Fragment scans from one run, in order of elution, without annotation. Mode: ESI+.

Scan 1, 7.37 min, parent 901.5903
peakList = [(901.590,999),(645.342,30),(194.981,18),(659.363,18),(899.570,16),(739.530,11),(314.268,8),(647.353,8),(731.486,7),(538.484,6),(300.251,6),(730.468,6),(898.436,5),(646.351,5)]

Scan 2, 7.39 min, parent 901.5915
peakList = [(901.591,999),(194.982,20),(645.347,19),(646.354,16),(659.367,13),(538.496,11),(537.483,10),(229.134,9),(660.365,7),(740.532,6),(739.531,5),(369.254,5)]

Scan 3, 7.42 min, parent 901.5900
peakList = [(901.592,999),(645.343,35),(194.981,33),(731.478,22),(725.445,19),(659.357,19),(646.345,13),(538.480,10),(767.457,10),(739.541,9)]

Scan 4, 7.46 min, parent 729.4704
peakList = [(685.437,999),(194.982,850),(686.439,443),(687.449,114),(535.470,100),(537.485,95),(729.470,91),(198.952,71),(726.437,52),(195.984,48),(536.482,41),(369.256,37),(137.106,36),(557.453,34),(370.260,34),(727.451,34),(558.460,33),(127.010,27)]

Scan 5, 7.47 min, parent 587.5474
peakList = [(587.549,999),(558.016,55),(437.187,31),(585.481,30),(532.963,18),(586.037,17),(584.533,16)]

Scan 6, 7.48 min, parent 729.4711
peakList = [(194.982,999),(685.435,657),(686.438,295),(535.474,94),(729.470,82),(369.255,80),(687.446,68),(536.470,67),(726.439,62),(557.453,49),(95.052,48),(195.985,45),(137.106,42),(537.483,41),(145.024,37),(176.971,36),(387.266,35),(123.086,35)]

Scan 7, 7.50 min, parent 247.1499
peakList = [(124.057,999),(148.061,208),(120.050,121),(154.047,70),(165.090,70),(107.029,49),(125.062,37),(83.023,33),(125.042,18),(93.036,17),(189.088,16),(172.092,16)]

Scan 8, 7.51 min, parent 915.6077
peakList = [(915.607,999),(913.590,25),(645.352,23),(194.982,18),(751.454,18),(745.513,17),(673.384,13),(551.499,11),(753.552,10),(752.459,7),(328.280,7),(754.551,7)]

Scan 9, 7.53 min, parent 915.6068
peakList = [(915.607,999),(913.593,41),(645.345,30),(673.381,20),(194.981,13),(753.557,9),(751.469,8),(552.510,7),(369.253,7),(745.505,6),(327.284,6),(674.370,5)]

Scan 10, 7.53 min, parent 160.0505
peakList = [(130.037,999),(143.045,266),(160.050,242),(132.052,175),(115.023,167),(117.026,121),(142.040,72),(131.042,55),(103.021,51),(118.034,43),(120.025,32),(116.026,23),(144.049,23),(105.038,22)]

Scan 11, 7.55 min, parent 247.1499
peakList = [(124.056,999),(148.060,193),(107.029,117),(120.050,103),(165.087,98),(125.060,65),(154.048,56),(98.026,37),(149.062,26),(189.091,26),(83.023,22)]

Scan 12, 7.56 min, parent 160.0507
peakList = [(130.036,999),(160.050,476),(132.052,287),(143.045,285),(115.024,207),(117.026,199),(131.043,106),(158.037,86),(120.024,85),(142.037,68),(118.032,61),(144.042,54),(103.022,37),(106.041,30)]

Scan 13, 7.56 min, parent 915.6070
peakList = [(915.604,999),(913.587,50),(645.347,37),(751.463,21),(673.373,14),(646.350,13),(551.505,13),(198.956,12),(744.536,12)]

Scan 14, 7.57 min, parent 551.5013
peakList = [(229.135,999),(551.497,918),(326.197,643),(137.103,374),(549.262,371),(230.140,350),(298.337,340),(311.282,340),(244.110,299),(200.120,296),(85.067,252),(365.181,231)]

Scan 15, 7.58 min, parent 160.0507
peakList = [(130.037,999),(160.050,422),(143.046,289),(132.052,228),(117.027,189),(115.024,141),(142.037,103),(131.040,85),(103.020,47),(144.051,46),(118.036,44),(105.035,34),(158.034,29),(90.010,26)]

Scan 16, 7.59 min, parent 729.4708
peakList = [(194.981,999),(729.471,154),(535.473,126),(685.436,91),(537.488,63),(686.444,62),(726.444,53),(198.955,45),(536.476,43),(195.984,41),(176.970,39),(123.087,38),(369.258,35),(538.495,29),(557.448,27),(137.106,26),(387.267,25),(95.050,23)]

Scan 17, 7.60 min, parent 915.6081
peakList = [(915.608,999),(194.982,37),(198.954,33),(913.610,27),(645.351,26),(673.372,25),(751.460,18),(744.517,13),(855.215,13),(271.143,12),(742.537,12),(743.524,11)]

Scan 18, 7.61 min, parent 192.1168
peakList = [(105.037,999),(103.022,208),(79.017,109),(135.017,107),(107.017,83),(91.020,74),(106.039,47),(76.999,45),(151.033,33)]

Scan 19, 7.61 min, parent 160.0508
peakList = [(130.036,999),(160.050,388),(115.024,316),(143.047,223),(132.052,217),(117.026,206),(131.043,142),(133.056,49),(142.038,48),(103.021,44),(118.031,37),(120.026,36),(141.029,32),(105.037,29),(132.014,27)]

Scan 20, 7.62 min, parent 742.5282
peakList = [(283.249,999),(194.982,685),(742.529,520),(311.282,305),(340.310,249),(255.214,246),(284.253,245),(312.278,134),(551.499,125),(368.344,91),(380.310,87),(618.547,78),(341.315,78),(739.455,66),(622.028,62),(552.503,55),(352.275,37),(381.311,36)]

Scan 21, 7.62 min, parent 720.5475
peakList = [(283.249,999),(255.215,379),(311.283,344),(194.981,163),(284.255,148),(551.504,122),(720.545,111),(497.273,77),(312.286,73),(256.219,53),(198.953,51),(498.281,43),(95.051,42),(552.508,33),(717.464,30),(285.258,29),(482.308,28),(523.470,26)]

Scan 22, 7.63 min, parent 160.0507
peakList = [(130.036,999),(143.046,359),(160.050,340),(115.023,200),(132.052,188),(117.027,187),(142.036,63),(116.027,52),(103.023,51),(131.042,44),(158.036,42),(128.021,29),(118.035,28),(140.022,26)]

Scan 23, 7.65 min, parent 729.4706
peakList = [(194.981,999),(535.468,127),(729.471,113),(685.437,102),(536.472,77),(537.482,65),(557.451,64),(686.434,55),(176.970,39),(198.951,39),(726.439,38),(648.553,35),(727.510,34),(81.033,32),(111.086,31),(727.442,31),(195.984,28),(145.023,28)]

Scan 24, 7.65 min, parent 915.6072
peakList = [(915.608,999),(751.453,49),(194.984,32),(753.475,28),(745.502,26),(645.341,25),(673.358,23),(752.459,21),(746.506,19),(855.198,18)]

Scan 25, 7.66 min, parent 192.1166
peakList = [(105.037,999),(79.017,105),(103.021,105),(105.013,65),(135.016,60),(107.017,57),(77.000,52),(91.017,43),(151.037,35),(106.040,30),(119.041,28)]

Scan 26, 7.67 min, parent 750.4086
peakList = [(709.383,999),(710.385,547),(711.383,536),(712.384,235),(198.953,125),(194.982,66),(283.246,37),(713.395,28),(750.410,28),(309.266,25),(693.353,20),(310.268,18),(487.247,14),(552.505,14),(747.491,14),(284.253,14),(401.193,13),(709.298,13)]

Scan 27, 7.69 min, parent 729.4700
peakList = [(194.981,999),(729.467,129),(535.468,128),(648.555,92),(537.485,77),(685.436,72),(536.471,56),(686.443,55),(198.954,52),(649.560,41),(726.438,39),(557.462,30),(195.986,30),(475.236,29),(559.466,26),(95.052,25),(83.050,25),(538.491,25)]

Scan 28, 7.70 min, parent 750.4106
peakList = [(709.382,999),(711.384,581),(710.386,531),(712.388,215),(198.953,123),(194.982,75),(713.391,56),(283.252,42),(693.352,24),(299.182,24),(309.268,24),(750.417,20),(695.365,17),(195.117,16),(284.251,16),(216.966,15),(579.531,15),(287.181,15)]

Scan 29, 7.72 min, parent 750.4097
peakList = [(709.383,999),(711.382,587),(710.387,509),(712.387,217),(198.953,135),(194.981,73),(713.390,42),(283.248,23),(195.115,21),(216.970,19),(122.065,17),(747.513,16),(693.366,16),(299.193,15),(326.166,15),(497.217,15),(694.347,12),(653.322,12)]

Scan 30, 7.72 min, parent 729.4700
peakList = [(194.982,999),(648.557,126),(535.468,121),(729.467,117),(685.439,92),(536.475,84),(537.482,64),(726.446,58),(686.447,44),(198.953,42),(649.560,30),(727.508,25),(557.447,25),(195.988,23),(237.206,22),(475.240,21),(575.469,19),(370.326,19)]

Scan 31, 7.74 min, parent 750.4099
peakList = [(709.381,999),(710.385,574),(711.382,538),(712.385,242),(198.954,155),(194.980,61),(283.248,35),(713.396,26),(695.358,21),(105.037,21),(216.968,19),(693.355,17),(309.270,16),(694.358,16),(575.470,13),(475.237,12),(750.414,11),(523.220,11)]

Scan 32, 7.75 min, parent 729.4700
peakList = [(194.981,999),(535.469,127),(729.471,104),(685.440,69),(686.439,64),(536.473,49),(537.487,46),(648.553,45),(726.439,42),(198.952,31),(195.984,30),(538.482,27),(557.450,27),(176.969,24),(649.566,24),(121.073,23),(95.052,21),(196.986,21)]

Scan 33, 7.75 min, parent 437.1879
peakList = [(437.188,999),(435.196,120),(105.037,95),(211.125,59),(303.099,56),(223.075,54),(99.009,53),(184.867,51)]

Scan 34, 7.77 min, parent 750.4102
peakList = [(709.383,999),(711.382,565),(710.385,493),(712.387,266),(198.952,108),(713.390,38),(194.983,37),(693.347,31),(694.357,18),(105.039,18),(309.264,17),(195.116,16),(695.350,15),(283.249,14),(750.414,13),(122.064,13),(748.472,12),(151.123,11)]

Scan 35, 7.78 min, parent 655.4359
peakList = [(460.289,999),(655.434,928),(244.111,394),(461.290,367),(445.266,342),(283.249,268),(311.284,132),(297.263,131),(537.487,115),(446.271,113),(245.118,101),(559.460,92),(269.230,89),(440.242,69),(284.250,66),(245.094,61),(538.483,54),(443.286,51)]

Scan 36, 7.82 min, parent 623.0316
peakList = [(540.004,999),(623.032,800),(477.984,363),(558.016,360),(393.963,203),(475.988,197),(455.983,174),(413.969,138),(415.966,122),(331.942,115),(289.929,98),(541.006,87),(351.952,87),(457.978,69),(269.921,56),(287.933,51),(291.925,47),(395.959,43)]

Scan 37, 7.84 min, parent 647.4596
peakList = [(647.459,999),(347.163,221),(441.284,174),(147.092,133),(608.420,120),(442.290,97),(291.103,71),(189.143,64),(194.981,56),(591.399,52),(348.169,52),(385.222,50),(592.400,35),(244.115,34),(645.319,33),(147.054,32),(645.352,32),(403.230,27)]

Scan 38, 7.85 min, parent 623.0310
peakList = [(540.004,999),(623.031,779),(477.986,388),(558.015,312),(393.963,254),(475.989,235),(455.983,171),(331.942,143),(413.968,134),(415.965,121),(541.008,103),(351.950,95),(289.928,84),(287.933,70),(457.976,68),(373.954,53),(353.944,47),(125.961,46)]

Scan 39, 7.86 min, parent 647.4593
peakList = [(647.459,999),(441.286,201),(347.167,192),(291.102,111),(608.415,78),(147.090,69),(442.288,61),(609.422,59),(385.221,55),(244.112,52),(348.170,45),(645.546,44),(194.981,37),(403.228,36),(592.395,28),(443.291,28),(453.389,24),(645.318,23)]

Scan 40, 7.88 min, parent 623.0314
peakList = [(540.004,999),(623.033,890),(477.985,447),(558.015,365),(393.962,238),(475.990,217),(455.981,209),(331.943,169),(413.971,151),(415.966,141),(541.006,123),(351.948,85),(289.928,82),(457.984,58),(353.948,53),(287.933,52),(269.922,51),(329.946,48)]

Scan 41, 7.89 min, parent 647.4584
peakList = [(647.459,999),(441.289,215),(347.166,207),(608.421,123),(291.103,89),(147.089,88),(442.286,73),(348.171,60),(609.423,49),(189.141,38),(385.223,33),(592.383,31),(403.238,31),(148.092,30),(424.210,30),(591.393,26),(244.106,26),(537.487,23)]

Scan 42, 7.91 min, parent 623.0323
peakList = [(540.004,999),(623.032,852),(477.985,393),(558.014,360),(393.963,239),(455.983,217),(475.990,204),(413.969,162),(415.965,142),(331.942,130),(351.948,94),(289.929,88),(541.005,84),(269.923,70),(353.944,64),(290.913,62),(457.979,61),(287.932,47)]

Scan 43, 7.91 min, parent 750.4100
peakList = [(709.383,999),(711.382,556),(710.387,480),(712.386,202),(198.953,58),(713.385,38),(693.352,25),(194.981,24),(695.351,21)]

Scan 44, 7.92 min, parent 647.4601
peakList = [(647.460,999),(347.169,222),(441.287,217),(442.287,90),(291.101,89),(147.091,83),(591.399,57),(403.234,50),(194.984,50),(348.171,48),(608.428,44),(189.142,39),(244.115,22),(148.095,20),(609.420,20),(645.322,20),(404.231,18),(385.217,18)]

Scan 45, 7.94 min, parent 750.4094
peakList = [(709.381,999),(711.382,516),(710.384,483),(712.385,228),(198.954,41),(713.388,30),(194.983,24),(693.352,24),(694.355,15),(311.281,12),(283.250,11)]

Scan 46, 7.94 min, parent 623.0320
peakList = [(540.004,999),(623.031,776),(477.985,348),(558.015,314),(393.964,217),(475.989,215),(455.981,181),(413.967,136),(331.942,121),(541.003,101),(415.964,101),(351.951,78),(291.926,71),(457.979,66),(289.928,62),(290.913,55),(333.938,53),(373.957,52)]

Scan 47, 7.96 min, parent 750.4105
peakList = [(709.382,999),(711.382,534),(710.386,494),(712.385,208),(198.953,54),(283.250,48),(311.283,47),(713.387,33),(693.351,26),(695.354,17),(312.288,15),(194.982,15),(714.380,10)]

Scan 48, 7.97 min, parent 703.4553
peakList = [(194.982,999),(703.451,156),(509.453,153),(535.467,151),(537.492,101),(284.995,90),(163.983,78),(355.067,75),(356.061,71),(359.016,64),(645.371,54),(586.437,53),(563.506,53),(299.046,51),(531.441,49),(536.480,49),(559.462,49),(657.445,47)]

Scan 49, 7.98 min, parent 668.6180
peakList = [(283.249,999),(311.282,885),(668.618,284),(312.287,227),(284.252,180),(665.354,48),(309.264,44),(313.292,38),(297.266,35),(666.351,35),(473.270,34),(285.256,33),(524.479,32),(573.485,29),(105.039,29),(666.597,25),(437.190,25)]

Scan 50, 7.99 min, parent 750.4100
peakList = [(709.382,999),(711.382,571),(710.386,500),(712.385,231),(283.250,135),(311.283,113),(198.953,49),(713.387,36),(284.251,25),(693.353,23),(312.283,18),(750.405,14),(748.584,13),(695.346,11),(194.979,11),(694.356,10)]

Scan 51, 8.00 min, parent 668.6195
peakList = [(283.249,999),(311.283,830),(668.620,227),(312.284,174),(284.252,127),(524.477,47),(309.266,41),(229.135,37),(473.277,35),(551.504,28),(552.505,26),(212.086,25),(665.431,25),(283.189,24),(411.206,23)]

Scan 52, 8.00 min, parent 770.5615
peakList = [(311.283,999),(283.249,998),(770.560,693),(340.312,529),(368.342,433),(198.953,265),(312.285,239),(767.484,222),(284.252,181),(646.572,133),(369.348,126),(380.302,114),(408.337,114),(768.494,84),(194.981,73),(341.312,72),(767.169,71),(647.584,42)]

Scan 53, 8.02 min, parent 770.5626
peakList = [(311.282,999),(283.249,985),(770.560,683),(368.343,416),(340.309,405),(312.284,201),(284.255,189),(408.339,107),(646.579,106),(767.481,104),(341.315,101),(369.347,80),(198.954,73),(647.577,57),(380.308,56),(381.305,56),(768.481,50),(194.982,38)]

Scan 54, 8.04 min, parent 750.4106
peakList = [(709.384,999),(711.382,524),(710.386,471),(283.250,310),(311.283,284),(712.385,205),(198.954,79),(312.286,78),(284.254,57),(713.386,34),(748.577,25),(693.357,24),(750.409,18),(695.351,15),(194.979,15),(694.352,14),(475.235,12),(216.965,12)]

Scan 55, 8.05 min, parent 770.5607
peakList = [(311.282,999),(283.249,879),(770.561,582),(368.343,440),(340.311,379),(312.285,212),(767.489,173),(284.255,151),(341.314,123),(369.347,112),(646.574,111),(194.982,101),(198.953,97),(408.334,89),(380.304,72),(768.487,59),(647.576,49),(313.290,43)]

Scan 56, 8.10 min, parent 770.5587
peakList = [(283.250,999),(311.284,909),(770.561,592),(368.342,423),(340.311,331),(312.285,302),(767.482,251),(284.253,157),(198.953,149),(380.307,127),(369.344,122),(194.983,102),(408.336,93),(768.493,90),(646.572,86),(341.314,56),(226.935,46),(309.269,42)]

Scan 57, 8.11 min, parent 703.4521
peakList = [(194.982,999),(163.985,197),(509.453,187),(535.477,154),(510.452,134),(563.495,131),(537.487,102),(564.503,96),(538.489,86),(123.014,69),(559.478,67),(700.484,65),(81.033,64),(195.986,52),(701.488,51),(120.935,51),(461.215,47),(415.217,46)]

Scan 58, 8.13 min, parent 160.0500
peakList = [(130.036,999),(160.051,295),(132.053,287),(117.028,217),(115.023,212),(143.046,179)]

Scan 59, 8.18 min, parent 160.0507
peakList = [(130.036,999),(132.051,308),(160.053,257),(115.023,247),(143.044,242),(117.026,165),(131.041,163),(103.020,81),(142.037,80),(144.049,61),(158.033,55)]

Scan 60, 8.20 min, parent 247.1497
peakList = [(124.057,999),(148.059,229),(107.028,113),(165.089,52),(120.050,49),(125.059,43),(149.061,23),(83.024,20),(189.090,18),(166.092,14)]

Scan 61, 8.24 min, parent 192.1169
peakList = [(105.038,999),(103.021,195),(79.017,184),(152.056,49)]

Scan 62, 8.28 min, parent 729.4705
peakList = [(685.437,999),(686.441,538),(194.982,185),(687.447,121),(729.475,31),(535.469,27),(688.447,20),(703.451,14),(557.456,11),(536.475,10)]

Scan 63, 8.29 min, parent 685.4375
peakList = [(685.437,999),(297.266,5)]

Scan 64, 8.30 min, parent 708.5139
peakList = [(551.327,999),(607.389,897),(495.262,797),(663.453,511),(608.392,441),(664.461,376),(552.328,368),(496.266,305),(439.194,184),(553.334,123),(665.462,94),(497.271,66),(535.468,48),(609.391,44),(440.204,39),(705.355,29),(537.485,26),(536.465,21)]

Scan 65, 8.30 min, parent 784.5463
peakList = [(122.066,999),(105.038,985),(607.390,455),(663.455,399),(551.327,397),(124.057,348),(495.262,322),(608.392,235),(552.328,226),(664.458,181),(106.041,145),(496.270,118),(123.072,82),(103.022,59),(665.461,47),(553.331,45),(609.392,41),(784.551,41)]

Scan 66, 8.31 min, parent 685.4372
peakList = [(685.437,999)]

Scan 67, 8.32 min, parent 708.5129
peakList = [(551.328,999),(495.263,894),(607.389,859),(663.455,604),(608.394,493),(552.329,341),(664.457,327),(496.265,190),(439.201,160),(609.397,96),(553.337,93),(665.457,57),(535.469,50),(497.267,50),(440.202,44),(564.506,29),(610.399,25),(311.282,24)]

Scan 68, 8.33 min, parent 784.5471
peakList = [(105.037,999),(122.067,891),(551.328,419),(663.457,392),(607.390,381),(495.261,328),(124.058,259),(608.394,205),(664.458,169),(552.328,157),(123.069,108),(496.267,96),(106.040,90),(439.197,66),(609.399,41),(665.461,39),(125.059,34),(553.333,32)]

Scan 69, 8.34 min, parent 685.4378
peakList = [(685.437,999)]

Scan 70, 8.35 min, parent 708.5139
peakList = [(551.325,999),(607.391,939),(495.263,916),(663.452,536),(608.394,431),(552.327,382),(664.456,349),(496.266,289),(439.196,168),(553.336,97),(609.400,85),(497.275,61),(665.463,59),(383.132,51),(440.199,48),(535.462,39),(666.465,23),(564.501,18)]

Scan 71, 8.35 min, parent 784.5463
peakList = [(122.066,999),(105.038,992),(607.390,492),(663.454,431),(551.327,406),(124.058,345),(495.262,322),(552.331,216),(608.394,209),(664.458,208),(123.070,93),(496.265,82),(665.456,54),(439.198,48),(553.327,40),(609.400,39),(103.021,38),(106.041,36)]

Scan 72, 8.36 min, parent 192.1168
peakList = [(105.038,999),(103.022,163),(79.018,156),(135.012,66),(192.119,66),(149.083,59),(124.059,56),(91.021,54)]

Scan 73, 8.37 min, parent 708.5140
peakList = [(551.327,999),(495.263,932),(607.389,893),(663.454,544),(608.393,387),(552.330,350),(496.264,267),(664.456,258),(439.199,177),(553.332,100),(497.267,83),(609.394,70),(665.461,68),(440.198,36),(706.484,32),(535.467,32),(383.131,27),(706.149,26)]

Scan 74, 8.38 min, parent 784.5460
peakList = [(122.067,999),(105.037,897),(607.392,546),(551.326,482),(663.453,474),(495.263,416),(124.057,347),(608.395,214),(664.455,213),(552.329,205),(123.069,136),(496.265,103),(106.041,84),(665.458,54),(103.021,51),(609.394,50),(553.334,47),(439.196,45)]

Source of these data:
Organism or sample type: Staphylococcus sp.
MS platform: impact HD
Material: culture extract of skin isolate
Medium: TSB
Extract: SPE HLB, 100% MeOH elution
Setting: human skin isolate
Title: Human Skin Microbiome Isolates
Keywords: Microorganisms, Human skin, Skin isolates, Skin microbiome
